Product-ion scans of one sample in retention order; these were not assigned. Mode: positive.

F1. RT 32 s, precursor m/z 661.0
196.6 100
272.8 60
274.5 54
352.8 95
372.0 84
444.8 60
484.6 70
508.8 89
524.8 62
535.7 68
559.3 57
564.3 68
580.7 73
582.5 97
626.8 60
651.5 97
652.0 92
652.0 68

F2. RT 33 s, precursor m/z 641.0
256.9 13
299.0 9
313.0 9
317.5 10
318.5 9
374.0 10
421.7 9
437.1 11
479.9 10
522.0 13
538.0 11
581.2 10
582.0 32
583.0 14
602.0 100
603.0 20
638.0 11
641.0 41

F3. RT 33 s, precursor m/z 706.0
139.5 4
184.0 5
222.0 5
372.0 8
436.0 5
535.9 5
582.0 7
592.0 5
602.0 17
607.2 4
618.0 6
622.0 9
643.9 12
644.0 100
645.0 17
646.0 8
646.8 6
706.0 55

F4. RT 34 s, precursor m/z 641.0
126.0 10
147.0 8
168.0 8
282.9 8
298.1 9
317.5 9
327.0 9
349.0 8
374.0 9
456.0 13
457.9 7
476.0 23
538.0 7
571.9 8
582.0 14
602.0 100
635.7 8
641.0 78

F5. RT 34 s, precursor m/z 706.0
188.9 7
288.0 7
291.0 10
309.9 9
374.0 8
393.5 12
397.5 13
398.0 7
456.0 9
577.1 9
602.0 24
641.0 15
643.9 11
644.0 100
645.0 18
679.0 8
686.0 11
706.0 78

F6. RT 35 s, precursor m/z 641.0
288.5 8
289.1 8
348.5 8
398.0 9
402.8 7
424.3 7
465.6 7
488.3 11
526.1 7
527.3 9
540.0 8
542.0 11
562.0 7
602.0 53
603.0 13
622.0 8
631.1 9
641.0 100

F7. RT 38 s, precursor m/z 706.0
174.0 7
330.0 9
397.5 13
448.3 7
456.0 7
472.8 7
506.4 6
518.0 7
582.1 7
602.0 7
602.0 23
622.0 9
641.0 9
644.0 100
646.0 7
678.0 8
705.8 7
706.0 89

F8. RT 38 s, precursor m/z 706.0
88.1 10
423.8 6
449.9 6
456.0 16
503.0 6
540.0 8
582.0 8
602.0 18
603.0 14
622.0 13
623.0 6
641.0 12
643.9 7
644.0 100
645.0 10
658.9 8
704.0 8
706.0 42

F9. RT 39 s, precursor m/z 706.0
159.1 6
249.0 8
395.1 6
397.5 14
406.5 9
582.0 6
582.1 7
602.0 17
603.0 6
622.0 14
641.0 7
641.5 11
643.9 6
644.0 100
644.3 6
645.0 19
678.0 10
706.0 82

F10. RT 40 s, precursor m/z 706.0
146.5 4
307.9 5
347.5 5
403.4 4
436.0 4
478.0 5
500.9 5
538.0 5
582.0 9
582.0 7
600.5 5
602.0 27
603.0 8
622.0 14
644.0 100
645.0 42
678.0 6
706.0 46

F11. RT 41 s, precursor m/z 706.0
211.5 6
227.0 6
381.0 7
387.0 7
397.5 6
441.5 6
582.0 14
602.0 26
603.0 7
622.0 13
641.0 7
643.9 11
644.0 100
645.0 17
646.0 6
686.0 10
705.9 6
706.0 43

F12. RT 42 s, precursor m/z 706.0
311.9 7
372.9 7
374.0 7
449.2 7
541.1 10
582.0 10
602.0 37
605.4 9
622.0 14
643.0 7
644.0 100
645.0 26
646.0 11
662.0 7
686.0 8
687.0 11
705.9 9
706.0 65

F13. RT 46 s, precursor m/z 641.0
155.0 6
245.9 6
254.9 8
267.9 10
288.7 7
289.9 6
307.5 5
318.0 6
330.9 9
416.0 7
447.3 6
518.0 6
557.7 6
582.0 14
597.9 6
602.0 53
603.0 13
641.0 100

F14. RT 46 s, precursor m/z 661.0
167.9 27
272.6 25
306.9 25
311.0 25
311.0 26
329.5 25
376.0 23
417.4 25
498.8 22
526.9 26
537.9 25
582.0 27
602.0 34
641.0 61
641.0 30
641.5 22
660.9 23
661.0 100

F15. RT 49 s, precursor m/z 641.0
207.0 8
246.9 8
274.0 7
288.9 11
311.0 7
332.8 9
374.0 7
460.0 9
526.8 7
543.0 7
562.0 14
582.0 17
602.0 8
602.0 78
603.0 8
638.0 8
640.9 8
641.0 100

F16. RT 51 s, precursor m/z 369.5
248.9 8
275.5 13
288.5 9
297.1 7
297.5 8
306.5 10
311.9 13
327.5 14
328.5 8
337.5 9
338.5 13
347.5 19
348.5 100
349.0 22
350.8 7
353.3 7
357.5 48
369.3 10

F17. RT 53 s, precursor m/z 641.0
126.0 8
239.9 10
254.9 11
268.9 8
273.0 7
336.5 10
395.9 12
398.0 11
399.9 9
456.0 13
470.9 7
582.0 21
602.0 61
603.0 15
622.0 14
638.0 11
641.0 100
641.2 8

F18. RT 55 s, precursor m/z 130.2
85.0 24
89.0 6
96.5 10
97.0 8
103.0 6
122.0 5
122.0 11
127.0 11
128.5 13
130.1 8
130.1 8
130.2 100

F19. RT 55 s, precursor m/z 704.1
85.0 6
86.1 6
168.0 6
330.0 6
369.5 8
401.0 6
498.0 7
589.5 6
602.0 7
602.0 16
623.0 13
638.0 7
641.0 7
643.9 6
644.0 100
645.0 25
678.0 8
686.0 6

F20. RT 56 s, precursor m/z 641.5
200.2 12
225.9 11
269.9 16
299.5 22
301.6 19
307.5 12
318.5 12
369.0 15
456.0 14
461.2 13
518.0 13
524.1 11
563.0 15
582.0 11
602.0 100
616.0 15
638.0 14
641.5 43

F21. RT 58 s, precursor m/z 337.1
97.1 3
118.0 3
132.0 5
142.1 3
144.9 4
181.0 3
189.0 4
210.9 4
248.9 5
253.0 4
256.9 3
275.0 4
294.1 4
325.2 4
333.2 3
337.1 100
337.2 13
337.5 3

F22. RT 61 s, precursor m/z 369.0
117.0 10
245.9 13
255.5 11
276.5 9
288.5 18
297.5 14
298.0 12
317.5 9
318.0 10
318.5 10
337.5 12
338.5 12
339.2 9
347.5 33
348.5 100
354.6 10
357.5 57
369.4 10

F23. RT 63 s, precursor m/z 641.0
243.9 8
278.0 8
303.6 8
307.5 8
312.0 9
414.0 9
479.0 8
496.4 11
501.2 8
518.0 13
522.0 9
538.0 9
562.0 11
602.0 64
622.0 15
638.0 19
641.0 100
641.3 17

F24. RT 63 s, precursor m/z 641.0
208.0 7
339.4 7
416.9 9
436.0 9
466.6 9
498.0 7
502.0 7
518.0 11
522.9 7
582.0 7
583.0 8
601.9 8
602.0 84
602.4 7
603.0 14
616.0 10
622.0 8
641.0 100

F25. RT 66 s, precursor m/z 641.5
212.9 10
242.9 9
245.9 8
279.3 8
287.9 12
295.5 8
296.9 12
517.9 8
567.9 7
573.3 8
583.0 7
601.7 9
602.0 100
603.0 14
612.9 7
638.0 7
641.5 18
641.7 8

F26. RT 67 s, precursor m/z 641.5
172.0 9
190.9 8
278.5 7
308.5 8
317.5 8
327.0 8
456.0 11
495.6 8
540.0 8
582.0 9
583.0 9
602.0 100
603.0 14
618.0 12
622.0 13
638.0 11
641.5 12
641.5 26

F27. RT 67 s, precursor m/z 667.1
228.1 4
232.9 4
247.9 7
250.0 4
332.0 6
337.5 5
394.0 10
414.0 5
436.0 8
476.0 5
540.0 11
558.0 4
570.8 5
621.7 5
622.0 100
623.0 7
623.0 14
641.0 5

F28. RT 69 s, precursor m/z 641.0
240.9 6
247.9 6
256.5 6
288.0 7
374.0 6
376.0 8
456.0 7
518.0 10
518.5 6
542.0 9
560.9 7
582.0 11
585.4 6
602.0 34
603.0 8
638.0 6
641.0 100
641.4 8

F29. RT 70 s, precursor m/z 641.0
226.7 5
348.5 6
352.6 6
370.0 5
392.8 5
394.0 6
395.0 5
402.8 6
518.0 7
538.0 6
542.0 6
562.0 11
562.1 6
602.0 51
603.0 6
639.4 6
640.7 7
641.0 100

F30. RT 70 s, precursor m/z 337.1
125.0 5
137.1 6
138.9 4
139.4 5
166.1 8
188.9 6
218.9 7
247.1 7
292.9 7
295.2 5
311.0 5
315.1 5
331.2 5
335.2 6
336.9 7
337.0 7
337.1 100
337.2 10

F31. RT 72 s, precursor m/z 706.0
246.9 12
359.2 9
374.0 10
380.9 11
397.5 20
437.9 11
445.4 11
518.0 17
582.0 25
602.0 39
615.7 12
622.0 32
638.0 11
644.0 100
645.0 16
686.0 25
699.1 11
706.0 46

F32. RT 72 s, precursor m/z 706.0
329.9 5
383.0 5
397.5 7
455.9 5
456.0 6
582.0 5
602.0 25
622.0 7
624.0 5
643.1 4
643.9 10
644.0 100
645.0 17
646.0 8
650.0 8
678.0 6
705.8 6
706.0 54

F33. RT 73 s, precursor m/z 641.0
186.9 8
243.9 8
246.9 9
253.0 8
271.0 7
322.3 9
345.9 8
378.9 7
511.4 8
514.9 8
540.0 9
543.0 8
602.0 64
603.0 7
603.0 13
615.3 8
641.0 100
641.2 12

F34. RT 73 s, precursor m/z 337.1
100.0 5
107.1 4
157.0 5
181.0 4
191.0 4
218.6 4
220.6 6
221.8 6
236.1 5
265.1 4
272.9 4
303.9 5
313.2 4
316.9 6
330.9 4
335.2 9
337.1 100
337.2 13

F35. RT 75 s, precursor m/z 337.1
115.1 5
119.9 3
127.1 3
141.0 3
143.0 3
152.1 4
219.0 7
235.0 4
272.2 4
277.2 3
285.0 3
295.2 3
324.8 4
335.2 3
337.1 100
337.2 4
337.2 14
337.5 3

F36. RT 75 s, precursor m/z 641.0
277.5 9
329.1 8
332.0 12
374.0 13
436.0 11
489.9 8
538.0 8
542.0 8
562.0 10
582.0 19
602.0 8
602.0 81
603.0 14
604.1 11
604.3 10
638.0 12
641.0 100
641.3 11

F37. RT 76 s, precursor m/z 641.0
327.5 4
337.5 4
383.8 4
394.0 6
404.9 4
436.0 7
438.0 5
498.0 4
502.0 4
518.0 4
540.0 4
562.0 9
582.0 7
602.0 27
627.5 4
631.0 4
638.0 4
641.0 100

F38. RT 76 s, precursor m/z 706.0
113.0 6
211.9 7
316.5 6
337.1 8
382.5 7
411.1 6
454.0 7
457.0 7
487.1 17
533.9 6
602.0 21
603.0 7
622.0 17
644.0 100
645.0 16
686.0 7
705.9 8
706.0 45

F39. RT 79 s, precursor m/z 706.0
231.0 7
288.9 9
353.1 7
388.5 8
397.5 15
398.5 8
415.9 8
540.0 8
564.5 10
582.0 12
602.0 22
641.0 10
644.0 100
645.0 8
645.0 15
658.0 11
686.0 8
706.0 80

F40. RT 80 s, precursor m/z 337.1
81.1 6
155.0 4
163.0 3
219.8 6
253.3 3
257.0 6
270.9 5
279.0 5
293.0 4
299.9 3
324.9 10
331.2 3
337.1 100
337.2 3
337.2 5

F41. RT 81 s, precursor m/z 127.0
85.0 25
101.1 7
103.0 23
104.0 4
109.0 4
113.5 6
115.0 8
117.0 7
119.0 4
121.0 11
127.0 100
127.1 3

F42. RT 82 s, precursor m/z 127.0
85.0 100
85.0 8
99.0 16
103.0 34
124.5 8
124.5 5
127.0 60
127.1 7
127.1 10

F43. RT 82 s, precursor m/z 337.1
141.0 3
150.7 4
160.1 4
214.9 3
219.1 4
229.1 3
240.9 3
270.2 3
297.2 5
297.2 4
302.9 4
331.1 4
335.1 3
336.9 4
337.1 11
337.1 100
337.2 7
337.2 10

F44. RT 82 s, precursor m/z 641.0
247.9 7
259.0 6
274.9 8
303.6 7
326.5 6
331.9 12
374.0 7
393.0 7
456.0 14
518.0 7
522.0 6
562.0 8
582.0 11
602.0 11
602.0 57
640.9 10
641.0 100
641.1 9

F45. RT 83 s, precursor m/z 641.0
212.9 5
297.5 5
308.0 4
312.9 3
318.5 6
328.0 5
328.5 5
437.8 4
456.0 5
476.0 3
501.2 3
518.0 10
569.3 5
602.0 39
604.0 4
622.0 8
639.0 4
641.0 100

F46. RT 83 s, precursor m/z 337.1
115.1 4
118.0 4
151.1 6
153.0 6
217.1 5
243.0 4
243.9 4
250.1 3
253.2 3
272.0 3
272.9 4
273.2 4
311.1 7
313.6 6
329.0 5
335.2 5
337.1 100
337.2 11

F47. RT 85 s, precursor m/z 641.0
327.5 4
333.0 4
348.6 5
349.0 4
414.0 4
432.9 5
477.0 4
482.9 5
498.0 5
582.0 11
602.0 41
603.0 7
618.0 10
623.9 5
638.0 4
641.0 100
641.2 4
641.2 4

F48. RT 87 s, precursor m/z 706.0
230.0 8
245.1 7
247.9 7
257.1 13
303.2 9
338.0 7
398.5 7
451.5 7
518.0 7
547.9 7
602.0 23
616.0 7
622.0 10
644.0 100
645.0 14
646.0 6
650.0 9
706.0 50

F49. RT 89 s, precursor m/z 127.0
81.0 5
83.1 4
85.0 64
86.0 3
99.0 5
103.0 21
109.0 5
109.1 7
109.1 4
109.2 5
114.0 5
121.0 3
123.5 8
125.5 8
127.0 100
127.1 5

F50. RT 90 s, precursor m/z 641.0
126.0 6
267.9 6
307.5 9
328.5 6
378.7 6
390.0 7
436.0 10
518.0 6
520.0 5
540.0 9
562.0 10
582.0 6
594.0 6
602.0 6
602.0 52
603.0 9
618.0 6
641.0 100

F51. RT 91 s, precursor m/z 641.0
249.0 5
258.5 4
266.0 4
311.9 6
360.1 5
374.0 4
442.0 5
456.0 5
518.0 7
522.0 5
542.0 5
582.0 10
584.0 4
601.7 5
601.9 5
602.0 31
640.9 5
641.0 100

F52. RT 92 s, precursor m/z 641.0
187.1 4
200.0 5
245.9 5
274.9 4
279.5 6
290.0 5
327.5 4
436.0 6
487.0 5
518.0 5
522.0 9
540.0 6
540.4 5
542.8 7
562.0 6
587.4 6
602.0 23
641.0 100

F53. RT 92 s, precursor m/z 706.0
83.0 9
88.1 7
179.0 8
393.0 7
396.1 6
445.4 6
496.1 6
602.0 15
603.0 11
605.4 8
622.0 10
643.2 6
644.0 17
644.0 100
645.0 27
645.1 8
650.0 10
706.0 65

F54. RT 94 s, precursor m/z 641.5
152.1 7
172.0 7
183.0 8
267.9 9
305.1 8
309.9 10
327.0 10
374.0 14
423.3 8
456.0 10
562.0 14
582.0 13
597.9 9
602.0 100
603.0 14
641.2 9
641.4 8
641.5 45

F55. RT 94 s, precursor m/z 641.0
254.9 7
276.5 9
288.0 8
308.0 11
337.5 9
396.0 7
454.0 7
482.0 7
522.0 10
538.0 9
540.0 8
542.0 9
562.0 10
582.0 16
602.0 55
603.0 10
603.1 8
641.0 100

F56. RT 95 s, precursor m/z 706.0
253.0 9
352.0 13
354.0 10
386.9 10
449.0 12
495.0 9
522.9 9
535.6 15
602.0 28
622.0 12
622.0 23
642.0 12
644.0 13
644.0 100
645.0 38
678.0 12
678.0 9
706.0 86

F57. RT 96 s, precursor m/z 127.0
82.1 5
84.9 6
85.0 23
86.0 6
98.1 10
99.0 8
103.0 8
104.5 6
109.0 7
127.0 100

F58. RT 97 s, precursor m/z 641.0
226.0 14
259.0 11
292.9 10
309.5 13
347.9 15
399.0 16
466.1 10
478.0 14
479.0 11
535.7 13
582.0 14
582.0 25
584.1 15
602.0 97
603.0 12
622.0 13
638.0 21
641.0 100

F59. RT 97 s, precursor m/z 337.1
183.0 6
227.9 5
235.1 6
238.0 8
257.2 8
286.3 8
287.1 8
292.9 7
314.9 9
319.3 9
326.9 6
333.2 6
334.0 6
335.2 7
337.0 6
337.1 5
337.1 100
337.2 8

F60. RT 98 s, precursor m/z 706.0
119.9 7
182.0 6
257.0 7
332.0 6
353.9 7
494.6 9
494.6 6
516.9 6
576.2 7
582.0 13
602.0 19
622.0 17
644.0 100
645.0 19
646.0 7
689.0 7
705.9 6
706.0 76

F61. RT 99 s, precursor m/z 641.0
243.9 5
290.9 6
303.8 4
317.5 8
320.6 4
329.1 4
348.5 4
354.0 5
358.0 4
416.0 5
439.0 4
440.0 5
456.0 4
582.0 10
602.0 52
618.0 7
622.0 6
641.0 100

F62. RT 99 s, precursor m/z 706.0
85.0 5
215.0 5
269.9 7
338.5 5
395.0 5
404.5 6
481.0 5
518.0 9
585.4 7
602.0 20
622.0 15
625.3 5
638.0 9
644.0 100
645.0 9
678.0 5
686.0 6
706.0 37

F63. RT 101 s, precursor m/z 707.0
83.0 8
277.0 8
335.0 11
394.5 9
396.0 9
397.5 12
478.0 12
478.0 9
521.0 10
547.4 10
564.8 10
582.0 13
602.0 45
622.0 9
644.0 100
645.0 25
686.0 8
704.0 8

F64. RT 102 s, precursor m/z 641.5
250.0 17
273.2 15
286.0 15
327.5 20
394.0 23
454.0 18
478.0 17
518.0 18
520.0 15
522.0 20
540.0 31
541.0 16
542.0 22
562.0 16
602.0 100
603.0 19
622.0 20
641.5 32

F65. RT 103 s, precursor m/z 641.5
230.9 13
234.9 13
268.9 11
288.5 18
422.9 12
478.0 30
516.0 13
518.0 23
522.0 13
542.0 19
562.0 16
580.0 12
582.0 28
583.0 14
602.0 100
603.0 16
622.0 12
641.5 45

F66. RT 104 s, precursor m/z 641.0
254.9 4
261.1 7
265.9 4
299.0 5
308.0 6
311.9 4
357.0 5
418.0 5
498.0 6
540.0 5
562.0 7
579.9 5
582.0 9
602.0 39
631.9 6
639.0 4
641.0 100
641.2 6

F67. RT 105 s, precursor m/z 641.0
125.0 5
249.0 6
252.9 5
258.5 6
307.5 8
478.1 6
498.0 6
522.0 6
538.0 6
540.0 6
562.0 6
577.0 5
582.0 7
600.9 6
602.0 74
603.0 20
622.0 8
641.0 100

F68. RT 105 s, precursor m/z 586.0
99.0 11
192.0 10
206.0 13
212.9 12
252.9 7
260.9 7
285.9 10
336.9 9
414.0 8
463.1 12
478.9 9
494.0 8
524.4 12
527.8 8
547.4 8
558.0 47
585.9 8
586.0 100

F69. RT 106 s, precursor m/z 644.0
240.9 1
245.9 1
265.0 1
288.1 1
338.5 1
357.1 1
374.0 1
540.0 1
563.0 1
602.0 10
603.0 1
606.4 1
622.0 1
641.0 20
641.5 6
642.0 2
643.9 3
644.0 100

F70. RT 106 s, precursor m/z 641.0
181.0 6
208.0 5
247.0 9
294.9 5
339.8 6
414.0 10
456.0 8
479.0 8
502.0 5
504.2 5
518.0 6
540.0 9
558.0 6
602.0 68
604.0 6
618.0 6
639.0 5
641.0 100

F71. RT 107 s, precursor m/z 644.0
98.1 1
205.0 1
233.0 1
256.8 1
302.9 1
307.5 1
329.5 1
518.0 2
522.0 1
582.0 2
602.0 5
602.1 1
603.0 2
622.0 2
641.0 13
641.5 7
642.0 3
644.0 100

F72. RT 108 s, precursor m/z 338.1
155.0 18
158.1 18
166.5 14
277.2 24
297.0 27
297.3 23
338.1 100
338.1 36
338.2 24
338.5 23

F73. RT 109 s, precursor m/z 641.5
202.0 10
209.0 9
229.0 10
233.0 9
286.9 9
294.9 9
331.9 9
334.9 10
337.5 9
538.9 10
563.8 9
582.0 18
602.0 100
603.0 13
617.9 10
622.0 10
641.2 10
641.5 26

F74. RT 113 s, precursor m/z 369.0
97.1 11
163.2 14
247.9 22
276.5 15
285.0 11
293.0 12
317.5 13
320.3 10
327.5 28
328.5 16
338.5 42
347.5 47
348.5 100
355.2 10
357.2 12
357.5 70
358.0 11
360.0 10

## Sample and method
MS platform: impact
Method: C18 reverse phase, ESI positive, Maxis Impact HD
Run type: blank
Dataset: Malawi Legume Study
Repository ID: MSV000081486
